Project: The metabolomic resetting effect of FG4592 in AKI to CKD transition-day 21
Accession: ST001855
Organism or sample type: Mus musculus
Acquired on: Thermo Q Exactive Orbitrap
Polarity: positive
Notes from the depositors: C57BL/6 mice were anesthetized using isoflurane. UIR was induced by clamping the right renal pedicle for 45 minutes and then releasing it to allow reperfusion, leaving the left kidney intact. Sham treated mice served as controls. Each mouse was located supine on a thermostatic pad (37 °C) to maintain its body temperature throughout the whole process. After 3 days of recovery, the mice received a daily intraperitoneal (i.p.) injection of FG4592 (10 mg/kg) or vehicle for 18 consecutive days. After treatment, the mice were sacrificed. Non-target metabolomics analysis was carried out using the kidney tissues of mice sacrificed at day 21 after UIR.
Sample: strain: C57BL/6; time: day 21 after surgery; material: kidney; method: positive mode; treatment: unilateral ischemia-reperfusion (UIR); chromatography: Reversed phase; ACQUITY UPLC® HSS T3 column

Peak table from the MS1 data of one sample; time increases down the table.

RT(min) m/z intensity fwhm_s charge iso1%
6.45 194.1 8.5e5 18 1 13
6.45 102.0 7.7e5 6 - -
6.45 151.1 4.6e5 9 - -
6.45 281.2 3.7e5 18 - -
6.45 129.1 3.4e5 45 - -
6.45 205.1 3.1e5 6 - -
6.45 264.2 2.3e5 12 - -
6.45 125.1 2.1e5 15 - -
6.45 155.1 2.0e5 40 - -
6.45 211.1 1.8e5 11 - -
6.47 102.1 1.5e6 6 - -
6.47 123.1 1.4e6 58 - -
6.50 136.1 1.7e6 11 - -
6.50 221.2 1.5e6 14 1 16
6.50 194.1 8.4e5 8 1 13
6.50 506.1 4.1e5 6 - -
6.50 169.1 2.2e5 9 - -
6.50 117.1 2.2e5 18 - -
6.50 601.3 1.8e5 9 1 35
6.50 141.1 1.6e5 17 - -
6.52 367.1 2.0e6 8 1 18
6.52 299.1 1.9e6 6 - -
6.52 284.2 1.3e6 6 - -
6.52 239.1 1.0e6 6 - -
6.52 142.1 3.9e5 26 - -
6.52 185.1 1.9e5 14 - -
6.52 349.1 1.8e5 11 - -
6.52 256.1 1.8e5 14 - -
6.55 136.1 1.0e6 6 - -
6.55 391.3 7.5e5 16 - -
6.55 112.0 2.6e5 15 - -
6.55 100.1 2.5e5 17 - -
6.55 168.1 2.0e5 44 - -
6.57 384.8 2.1e6 5 - -
6.57 229.2 1.5e6 8 1 11
6.57 102.1 1.0e6 24 - -
6.57 385.3 9.3e5 5 - -
6.57 128.1 8.7e5 8 - -
6.57 133.1 2.2e5 12 - -
6.57 110.5 2.1e5 14 - -
6.57 349.7 1.6e5 8 - -
6.57 135.1 1.6e5 21 - -
6.60 102.1 1.8e6 18 - -
6.60 113.0 1.3e6 9 - -
6.60 304.1 9.1e5 6 1 26
6.60 276.2 5.1e5 8 - -
6.60 146.1 3.7e5 28 - -
6.60 120.1 2.9e5 18 - -
6.60 174.1 2.4e5 12 - -
6.60 169.1 2.0e5 9 - -
6.60 179.1 2.0e5 15 - -
6.63 110.0 2.2e6 37 - -
6.63 190.1 1.4e6 9 1 13
6.63 199.2 7.4e5 58 - -
6.63 247.1 4.4e5 5 - -
6.63 158.0 3.5e5 327 - -
6.63 182.1 2.6e5 27 - -
6.63 171.1 2.6e5 20 - -
6.63 115.1 2.4e5 13 - -
6.63 167.1 1.9e5 19 - -
6.65 83.1 2.8e6 59 - -
6.65 261.1 1.9e6 6 - -
6.65 102.1 8.6e5 8 - -
6.65 144.1 8.4e5 30 - -
6.65 413.1 8.4e5 5 - -
6.65 194.1 7.8e5 19 - -
6.65 138.1 4.8e5 12 - -
6.65 129.1 4.7e5 24 1 15
6.65 293.2 4.0e5 8 - -
6.65 585.4 3.9e5 6 - -
6.65 137.1 2.1e5 14 - -
6.65 125.1 1.8e5 17 - -
6.68 188.1 2.5e6 6 - -
6.68 116.1 1.3e6 30 - -
6.68 209.1 5.1e5 5 - -
6.68 172.2 2.4e5 29 - -
6.68 133.1 2.3e5 6 - -
6.68 141.1 2.1e5 18 - -
6.70 144.1 2.4e6 9 1 15
6.70 167.0 4.1e5 36 - -
6.70 152.1 3.0e5 9 - -
6.70 152.1 2.5e5 88 - -
6.70 185.1 2.2e5 7 - -
6.73 209.1 2.1e6 6 1 8
6.73 254.2 2.0e6 6 1 13
6.73 130.1 1.7e6 7 - -
6.73 170.1 1.7e6 6 - -
6.73 231.1 1.7e6 6 - -
6.73 160.1 1.5e6 6 1 12
6.73 127.0 1.3e6 20 - -
6.73 224.1 9.6e5 39 - -
6.73 227.1 7.9e5 6 1 19
6.73 143.1 7.8e5 7 - -
6.73 117.1 4.1e5 10 - -
6.73 195.1 3.5e5 10 - -
6.73 188.1 3.3e5 6 - -
6.73 287.1 3.3e5 283 - -
6.73 193.1 1.8e5 50 - -
6.75 171.1 2.2e6 27 - -
6.75 768.5 1.4e6 4 - -
6.75 144.1 1.2e6 7 - -
6.75 128.1 1.0e6 6 - -
6.75 151.1 6.0e5 21 - -
6.75 129.1 4.7e5 13 - -
6.75 786.2 4.4e5 9 - -
6.75 165.0 3.7e5 9 - -
6.75 249.1 3.6e5 46 1 23
6.75 183.0 3.5e5 7 - -
6.75 137.1 2.4e5 18 - -
6.75 153.1 2.3e5 23 - -
6.75 178.0 2.3e5 10 - -
6.77 119.1 2.8e6 4 1 16
6.77 241.1 2.2e6 6 1 12
6.77 141.0 1.9e6 6 1 7
6.77 137.0 1.3e6 6 - -
6.77 478.2 1.2e6 6 - -
6.77 243.1 7.3e5 6 - -
6.77 143.0 6.9e5 397 - -
6.77 107.1 6.5e5 26 - -
6.77 117.1 6.2e5 4 - -
6.77 144.1 5.8e5 9 - -
6.77 281.2 4.1e5 13 - -
6.77 154.0 3.7e5 10 - -
6.77 91.0 3.6e5 4 - -
6.77 195.1 2.9e5 6 - -
6.77 178.1 2.6e5 7 - -
6.77 500.2 2.0e5 7 - -
6.80 171.1 1.9e6 12 - -
6.80 127.0 1.3e6 59 - -
6.80 114.1 1.2e6 30 - -
6.80 221.1 5.5e5 35 - -
6.80 348.1 3.3e5 13 - -
6.80 139.0 3.1e5 12 - -
6.82 156.0 3.0e6 6 - -
6.82 439.1 3.4e5 12 - -
6.82 237.2 3.2e5 16 - -
6.82 140.1 2.7e5 9 - -
6.82 169.1 2.2e5 15 - -
6.82 660.6 1.9e5 12 - -
6.85 709.8 1.8e6 11 1 12
6.85 828.1 1.6e6 11 1 17
6.85 621.4 1.2e6 9 - -
6.85 709.6 8.8e5 9 1 26
6.85 242.2 8.2e5 6 - -
6.85 828.6 7.9e5 9 - -
6.85 679.1 6.7e5 8 - -
6.85 621.1 4.7e5 12 1 30
6.85 733.2 4.5e5 8 - -
6.85 733.1 4.3e5 8 - -
6.85 733.4 3.9e5 11 - -
6.85 594.3 3.9e5 6 - -
6.85 732.9 3.3e5 6 - -
6.85 791.8 3.1e5 5 1 33
6.85 628.0 2.4e5 8 - -
6.85 660.8 2.2e5 9 - -
6.85 771.0 2.1e5 8 - -
6.85 661.1 2.0e5 8 - -
6.85 679.6 1.9e5 9 - -
6.85 627.8 1.9e5 8 - -
6.87 710.0 2.7e6 9 1 8
6.87 710.2 2.6e6 8 - -
6.87 710.3 2.1e6 8 - -
6.87 585.4 1.9e6 9 - -
6.87 828.3 1.4e6 9 - -
6.87 114.1 1.4e6 8 - -
6.87 621.3 1.3e6 9 1 11
6.87 710.4 1.2e6 6 - -
6.87 621.6 1.1e6 6 - -
6.87 828.4 1.1e6 9 - -
6.87 827.9 1.0e6 9 1 26
6.87 293.7 9.9e5 5 - -
6.87 621.2 8.5e5 9 1 17
6.87 710.6 6.7e5 6 - -
6.87 621.7 6.3e5 9 - -
6.87 827.8 6.2e5 8 1 43
6.87 679.2 5.6e5 11 - -
6.87 621.8 4.4e5 6 - -
6.87 678.9 4.3e5 9 - -
6.87 792.2 4.2e5 8 - -
6.87 828.8 4.2e5 9 - -
6.87 679.4 3.9e5 8 - -
6.87 792.3 3.6e5 8 - -
6.87 594.4 3.2e5 15 - -
6.87 250.2 3.1e5 8 - -
6.87 187.1 2.9e5 29 - -
6.87 679.5 2.9e5 12 - -
6.87 594.5 2.9e5 12 - -
6.87 670.8 1.9e5 6 - -
6.87 621.9 1.6e5 9 - -
6.90 264.2 1.2e6 5 - -
6.90 199.2 6.2e5 40 - -
6.90 527.4 5.8e5 5 - -
6.90 197.1 5.6e5 5 - -
6.90 792.4 2.2e5 11 - -
6.90 351.2 2.0e5 8 - -
6.90 678.8 1.9e5 14 - -
6.90 594.6 1.9e5 8 - -
6.92 574.5 3.0e6 5 - -
6.92 574.7 2.6e6 5 - -
6.92 574.3 2.0e6 5 - -
6.92 456.8 1.7e6 5 - -
6.92 175.1 1.6e6 6 - -
6.92 456.6 1.4e6 5 - -
6.92 283.2 6.8e5 8 - -
6.92 224.1 6.7e5 6 - -
6.92 111.1 5.4e5 14 - -
6.92 478.9 4.9e5 6 - -
6.92 717.9 3.6e5 8 - -
6.92 140.1 2.7e5 9 - -
6.95 128.1 3.4e5 12 - -
6.95 182.1 1.9e5 28 - -
6.95 110.5 1.8e5 9 - -
6.95 628.3 1.6e5 8 - -
6.98 324.2 2.1e6 35 - -
6.98 144.1 6.1e5 8 1 15
6.98 112.0 2.6e5 49 - -
6.98 84.1 2.5e5 32 - -
6.98 155.1 1.6e5 26 - -
7.00 158.1 2.4e6 8 1 10
7.00 102.1 1.8e6 37 1 6
7.00 263.9 1.2e6 8 - -
7.00 194.1 6.7e5 11 - -
7.00 594.1 3.1e5 15 - -
7.00 699.4 2.4e5 11 - -
7.00 99.1 2.0e5 9 - -
7.03 171.1 2.2e6 14 - -
7.03 263.7 2.2e6 6 - -
7.03 158.1 1.1e6 8 - -
7.03 128.1 1.0e6 23 - -
7.03 526.4 8.4e5 6 - -
7.03 351.2 6.4e5 6 - -
7.03 526.9 5.0e5 8 - -
7.03 146.1 4.2e5 37 - -
7.03 351.6 4.2e5 8 - -
7.03 84.1 3.2e5 6 - -
7.03 174.1 2.4e5 20 - -
7.03 231.2 2.3e5 17 - -
7.03 699.1 2.3e5 9 - -
7.03 141.1 2.0e5 12 - -
7.05 290.2 1.2e6 8 - -
7.05 290.5 6.5e5 6 - -
7.05 585.0 3.9e5 8 - -
7.05 155.2 2.9e5 11 - -
7.05 125.1 1.9e5 26 - -
7.05 702.0 1.6e5 12 - -
7.08 114.1 1.8e6 9 1 12
7.08 759.0 1.7e6 6 - -
7.08 758.8 1.6e6 6 1 34
7.08 759.2 1.4e6 6 - -
7.08 759.4 8.7e5 6 - -
7.08 244.2 8.5e5 9 - -
7.08 585.1 3.1e5 9 - -
7.08 584.8 2.3e5 6 - -
7.08 585.3 2.0e5 12 - -
7.08 217.2 1.8e5 13 - -
7.08 211.1 1.6e5 6 - -
7.11 167.0 4.7e5 22 - -
7.11 90.5 3.9e5 17 - -
7.11 363.2 2.7e5 5 - -
7.11 271.2 2.5e5 12 - -
7.11 701.8 2.3e5 8 - -
7.11 117.1 2.3e5 16 - -
7.11 156.1 1.6e5 11 - -
7.13 224.1 7.8e5 16 1 16
7.13 138.1 4.2e5 41 - -
7.13 181.1 3.9e5 6 - -
7.13 151.1 3.7e5 15 - -
7.13 228.2 1.9e5 9 - -
7.13 185.1 1.8e5 23 - -
7.13 110.5 1.8e5 6 - -
7.16 457.1 6.5e5 5 - -
7.16 251.1 5.3e5 9 - -
7.16 172.1 4.5e5 8 1 22
7.16 154.1 3.7e5 8 - -
7.16 222.1 3.6e5 12 - -
7.16 298.2 3.6e5 6 - -
7.16 253.2 2.9e5 6 - -
7.16 200.2 2.3e5 8 - -
7.16 115.1 2.0e5 15 - -
7.18 180.1 7.8e5 6 - -
7.18 127.1 5.9e5 11 - -
7.18 223.1 5.0e5 23 - -
7.18 151.1 4.5e5 23 - -
7.18 117.1 2.0e5 6 - -
7.21 194.1 7.3e5 8 1 16
7.21 199.2 5.0e5 28 - -
7.21 139.0 2.7e5 16 - -
7.21 98.1 2.3e5 57 - -
7.23 137.0 3.0e6 68 - -
7.23 344.2 2.1e6 5 - -
7.23 128.1 8.2e5 8 - -
7.23 114.1 4.6e5 52 1 14
7.23 155.2 3.4e5 11 - -
7.23 288.9 3.3e5 9 - -
7.23 187.1 3.3e5 18 - -
7.23 237.2 2.8e5 8 - -
7.23 99.1 2.4e5 23 - -
7.23 169.1 2.3e5 8 - -
7.26 205.1 2.7e6 52 - -
7.26 116.1 1.4e6 18 - -
7.26 144.1 9.2e5 20 - -
7.26 275.1 7.3e5 5 - -
7.26 144.1 4.7e5 20 - -
7.26 281.2 4.0e5 199 - -
7.26 140.1 3.6e5 11 - -
7.26 119.1 3.4e5 63 - -
7.26 268.1 3.1e5 12 - -
7.26 174.1 2.5e5 12 - -
7.26 458.3 2.1e5 9 - -
7.26 180.1 2.0e5 29 - -
7.26 125.1 2.0e5 14 - -
7.26 153.1 1.9e5 18 - -
7.26 167.1 1.6e5 12 - -
7.29 126.1 6.6e5 50 - -
7.29 140.1 5.0e5 9 - -
7.29 223.1 4.0e5 12 - -
7.29 288.7 3.4e5 9 - -
7.29 152.1 2.1e5 23 - -
7.31 300.2 2.9e6 6 - -
7.31 246.2 2.3e6 6 - -
7.31 599.4 2.1e6 6 - -
7.31 200.0 1.3e6 69 - -
7.31 224.1 8.5e5 41 - -
7.31 294.1 6.5e5 6 - -
7.31 141.1 2.9e5 14 - -
7.31 202.1 1.8e5 12 - -
7.31 168.1 1.8e5 26 - -
7.33 116.1 1.5e6 21 - -
7.33 126.1 5.7e5 9 - -
7.33 151.1 4.3e5 7 - -
7.33 129.1 4.0e5 7 - -
7.33 84.1 3.1e5 35 - -
7.33 191.0 2.1e5 23 - -
7.36 294.9 1.8e6 6 - -
7.36 117.1 1.5e6 6 - -
7.36 295.2 8.4e5 6 - -
7.36 295.5 3.3e5 5 - -
7.36 139.0 3.2e5 14 - -
7.36 99.5 3.0e5 23 - -
7.36 222.1 2.8e5 6 - -
7.36 156.1 2.3e5 25 - -
7.36 110.5 2.2e5 22 - -
7.36 182.1 2.0e5 26 - -
7.36 184.1 1.6e5 7 - -
7.39 113.0 1.5e6 9 - -
7.39 123.1 1.2e6 11 - -
7.39 136.1 7.0e5 61 - -
7.39 268.2 5.1e5 6 - -
7.39 206.1 2.5e5 8 - -
7.39 169.1 2.0e5 6 - -
7.39 168.1 1.8e5 29 - -
7.39 160.1 1.6e5 11 - -
7.41 102.1 9.7e5 43 - -
7.41 111.1 5.5e5 20 - -
7.41 234.1 5.3e5 8 - -
7.41 129.1 4.7e5 19 - -
7.41 172.1 4.6e5 6 1 21
7.41 140.1 2.9e5 141 - -
7.41 119.1 2.8e5 40 - -
7.41 208.1 2.5e5 6 - -
7.41 197.1 1.6e5 20 - -
7.44 301.1 1.2e6 101 1 18
7.44 194.1 8.0e5 17 1 16
7.44 130.1 5.8e5 49 - -
7.44 217.1 5.0e5 6 1 15
7.44 247.2 4.3e5 11 - -
7.44 224.0 3.8e5 32 - -
7.44 139.0 3.3e5 20 - -
7.44 156.0 3.2e5 6 - -
7.44 144.1 2.6e5 9 - -
7.44 136.1 2.3e5 11 - -
7.44 211.1 2.2e5 22 - -
7.44 154.1 1.8e5 28 - -
7.44 216.1 1.7e5 6 - -
7.46 205.1 2.2e6 5 - -
7.46 102.1 2.0e6 19 - -
7.46 223.2 1.0e6 9 - -
7.46 245.1 9.3e5 8 - -
7.46 107.1 5.7e5 23 1 10
7.46 185.1 2.0e5 14 - -
7.49 190.9 1.4e6 6 1 9
7.49 207.0 1.1e6 6 1 7
7.49 209.0 9.3e5 6 - -
7.49 144.1 6.0e5 22 - -
7.49 189.0 4.9e5 5 - -
7.49 171.1 3.4e5 23 - -
7.49 211.0 3.0e5 9 - -
7.49 173.0 2.4e5 352 - -
7.49 183.1 1.6e5 94 - -
7.51 388.3 2.7e6 5 - -
7.51 441.8 1.5e6 6 - -
7.51 113.0 1.3e6 9 - -
7.51 442.3 9.0e5 11 - -
7.51 128.1 8.9e5 28 - -
7.54 295.2 2.8e6 6 - -
7.54 600.4 1.4e6 6 - -
7.54 160.1 1.2e6 6 1 6
7.54 301.2 7.9e5 6 - -
7.54 284.2 7.8e5 8 1 17
7.54 635.4 7.3e5 6 - -
